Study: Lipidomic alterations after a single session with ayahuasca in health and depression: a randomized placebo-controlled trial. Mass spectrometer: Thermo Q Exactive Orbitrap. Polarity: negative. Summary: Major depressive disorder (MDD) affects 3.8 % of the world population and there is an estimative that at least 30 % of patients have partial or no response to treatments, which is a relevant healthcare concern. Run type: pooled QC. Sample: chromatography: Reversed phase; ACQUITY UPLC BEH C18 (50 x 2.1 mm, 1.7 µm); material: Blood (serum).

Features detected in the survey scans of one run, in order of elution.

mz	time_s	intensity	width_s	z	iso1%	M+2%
316.912	208	1.1e5	29	-	-	-
194.982	208	8.5e4	24	-	-	-
271.925	208	8.1e4	25	-	-	-
301.001	208	7.0e4	5	-	-	-
314.916	209	3.0e5	18	-	-	-
476.984	209	2.8e5	23	-	-	-
189.007	209	1.9e5	18	-	-	-
428.915	209	1.7e5	25	-	-	-
157.035	209	1.6e5	15	-	-	-
206.980	209	1.0e5	21	-	-	-
287.911	210	3.4e5	170	-	-	-
217.087	210	2.1e5	14	-	-	-
236.953	210	1.5e5	79	-	-	-
442.020	210	1.3e5	20	-	-	-
238.996	210	1.1e5	21	-	-	-
395.982	210	1.1e5	23	-	-	-
178.978	210	1.0e5	25	-	-	-
272.923	210	7.0e4	29	-	-	-
259.119	210	7.0e4	38	-	-	-
203.030	210	4.0e5	21	-	-	-
256.946	210	4.0e5	30	-	-	-
318.995	210	3.7e5	25	1	23	-
285.026	210	3.6e5	28	-	-	-
378.985	210	1.4e5	23	-	-	-
315.915	210	1.2e5	15	-	-	-
222.976	210	1.2e5	25	-	-	-
184.010	210	7.3e4	8	-	-	-
253.144	210	7.2e4	81	-	-	-
412.937	210	7.2e4	13	-	-	-
204.026	211	2.2e5	22	-	-	-
217.017	211	1.9e5	42	-	-	-
330.947	211	1.4e5	42	-	-	-
230.934	211	8.9e4	75	-	-	-
517.004	212	1.9e5	22	-	-	-
146.972	212	1.2e5	7	-	-	-
279.039	212	1.0e5	14	-	-	-
285.033	212	7.1e4	17	-	-	-
217.012	212	3.3e5	44	-	-	-
532.981	212	2.2e5	27	-	-	-
309.032	212	1.0e5	15	-	-	-
201.101	212	8.4e4	21	-	-	-
418.954	212	8.4e4	12	-	-	-
492.961	212	7.8e4	16	-	-	-
345.155	212	7.7e4	17	-	-	-
286.951	212	7.6e4	26	-	-	-
360.977	213	3.1e5	31	-	-	-
547.863	213	1.3e5	32	-	-	-
257.103	213	7.8e4	38	-	-	-
402.996	213	7.7e4	13	-	-	-
572.804	213	7.6e4	9	-	-	-
241.181	213	7.5e4	7	-	-	-
334.970	213	7.3e4	11	-	-	-
203.983	214	1.7e5	43	-	-	-
396.146	214	7.0e4	25	-	-	-
295.920	215	2.6e5	125	-	-	-
305.248	215	1.5e5	8	-	-	-
412.874	215	1.4e5	109	-	-	-
112.002	215	1.1e5	30	-	-	-
169.017	215	9.7e4	15	-	-	-
472.917	215	9.2e4	34	-	-	-
523.020	215	8.2e4	33	-	-	-
415.234	215	7.5e4	6	-	-	-
373.897	215	3.3e5	99	-	-	-
141.011	215	2.7e5	13	-	-	-
269.013	215	1.9e5	15	-	-	-
146.960	215	1.3e5	4	-	-	-
188.010	215	1.3e5	15	-	-	-
211.931	215	9.1e4	140	-	-	-
414.872	215	8.8e4	68	-	-	-
172.950	215	7.7e4	41	-	-	-
125.900	216	1.5e5	7	-	-	-
327.181	216	9.9e4	43	-	-	-
334.993	216	9.6e4	16	-	-	-
231.087	216	8.1e4	17	-	-	-
229.144	216	7.2e4	19	-	-	-
339.290	217	8.1e4	28	-	-	-
229.108	217	6.8e4	9	-	-	-
127.076	217	6.8e4	13	-	-	-
245.103	218	7.6e4	25	-	-	-
264.946	219	2.0e5	70	-	-	-
392.892	219	1.2e5	23	-	-	-
116.929	219	7.5e4	17	-	-	-
161.045	220	7.1e4	12	-	-	-
426.853	220	7.0e4	11	-	-	-
300.912	220	6.7e4	15	-	-	-
469.885	220	3.2e5	121	-	-	-
197.020	221	7.4e4	11	-	-	-
171.066	221	7.1e4	51	-	-	-
249.150	221	6.9e4	7	-	-	-
217.090	222	1.5e5	4	-	-	-
452.294	222	1.0e5	17	-	-	-
217.020	222	7.9e4	10	-	-	-
352.857	222	6.9e4	15	-	-	-
319.996	222	6.7e4	7	-	-	-
358.951	224	1.0e5	23	-	-	-
478.984	224	7.9e4	11	-	-	-
118.918	224	7.8e4	26	-	-	-
270.898	225	1.4e5	151	-	-	-
406.936	225	1.1e5	9	-	-	-
387.202	225	7.6e4	24	-	-	-
225.149	225	7.1e4	27	-	-	-
149.009	225	6.8e4	15	-	-	-
254.907	225	7.3e4	56	-	-	-
274.962	227	8.8e4	66	-	-	-
353.929	227	7.4e4	31	-	-	-
361.259	228	4.0e5	7	1	28	-
141.011	228	2.7e5	20	-	-	-
146.960	228	1.4e5	4	-	-	-
424.856	228	1.3e5	86	-	-	-
271.228	228	8.4e4	20	-	-	-
169.017	228	7.7e4	11	-	-	-
401.218	228	7.1e4	12	-	-	-
147.970	228	7.0e4	7	-	-	-
375.166	229	7.8e4	36	-	-	-
334.897	230	3.3e5	150	-	-	-
278.001	230	3.0e5	363	-	-	-
385.970	230	1.7e5	157	-	-	-
136.863	230	7.1e4	39	-	-	-
140.972	231	1.3e5	38	-	-	-
435.861	231	9.6e4	94	-	-	-
142.012	231	6.8e4	11	-	-	-
268.901	231	2.7e5	164	-	-	-
223.798	231	9.4e4	69	-	-	-
286.951	231	9.2e4	32	-	-	-
168.030	231	8.7e4	44	-	-	-
376.891	231	8.2e4	9	-	-	-
240.945	231	7.5e4	41	-	-	-
227.092	231	7.4e4	18	-	-	-
336.894	232	1.5e5	84	-	-	-
216.917	232	1.4e5	19	-	-	-
452.873	232	7.8e4	31	-	-	-
149.061	232	7.0e4	4	-	-	-
331.176	232	6.8e4	9	-	-	-
347.878	233	1.1e5	112	-	-	-
397.244	233	7.1e4	5	-	-	-
169.936	233	6.8e4	17	-	-	-
206.980	233	8.0e4	16	-	-	-
413.222	234	3.4e5	6	1	19	-
512.838	234	1.3e5	48	-	-	-
141.062	235	1.2e5	5	-	-	-
345.155	235	7.4e4	25	-	-	-
136.936	235	6.9e4	18	-	-	-
572.805	236	1.3e5	7	-	-	-
494.828	236	7.8e4	32	-	-	-
301.166	236	7.6e4	34	-	-	-
255.124	236	9.5e4	10	-	-	-
146.972	237	1.4e5	15	-	-	-
157.994	237	7.9e4	17	-	-	-
117.056	237	7.3e4	48	-	-	-
183.005	237	7.2e4	33	-	-	-
410.162	238	9.3e4	22	-	-	-
376.944	238	7.7e4	105	-	-	-
472.917	238	6.9e4	10	-	-	-
209.934	239	2.2e5	175	-	-	-
163.040	239	8.8e4	34	-	-	-
175.097	239	6.7e4	11	-	-	-
141.011	239	2.6e5	16	-	-	-
408.869	239	1.6e5	5	-	-	-
436.858	239	9.5e4	7	-	-	-
301.078	239	8.5e4	18	-	-	-
300.263	239	7.1e4	12	-	-	-
217.088	240	1.5e5	31	-	-	-
146.960	240	1.3e5	8	-	-	-
434.932	240	1.3e5	65	-	-	-
216.985	240	8.5e4	15	-	-	-
275.971	240	8.3e4	25	-	-	-
172.106	240	7.8e4	25	-	-	-
290.906	242	1.1e5	77	-	-	-
139.007	242	7.6e4	6	-	-	-
149.061	243	8.4e4	61	-	-	-
173.045	244	8.5e4	36	-	-	-
468.836	244	1.0e5	18	-	-	-
225.113	244	7.4e4	50	-	-	-
307.993	245	2.5e5	135	-	-	-
334.993	245	7.4e4	26	-	-	-
165.041	245	7.3e4	29	-	-	-
333.155	245	7.1e4	13	-	-	-
396.876	245	6.7e4	19	-	-	-
146.972	246	1.3e5	5	-	-	-
159.103	246	9.6e4	165	-	-	-
217.020	247	7.5e4	29	-	-	-
141.026	247	7.4e4	28	-	-	-
294.943	247	7.3e4	7	-	-	-
132.868	248	2.3e5	280	-	-	-
365.889	248	1.7e5	36	-	-	-
142.012	248	7.6e4	23	-	-	-
457.998	248	7.4e4	9	-	-	-
141.011	249	2.7e5	20	-	-	-
147.013	249	7.9e4	78	-	-	-
550.840	249	7.7e4	4	-	-	-
367.886	250	7.0e4	7	-	-	-
357.192	251	8.1e4	19	-	-	-
238.996	251	6.8e4	7	-	-	-
168.030	252	9.5e4	103	-	-	-
116.929	252	7.9e4	33	-	-	-
452.874	252	7.5e4	15	-	-	-
418.913	252	7.1e4	38	-	-	-
257.103	253	7.3e4	16	-	-	-
140.974	254	9.0e4	6	-	-	-
426.853	254	7.4e4	12	-	-	-
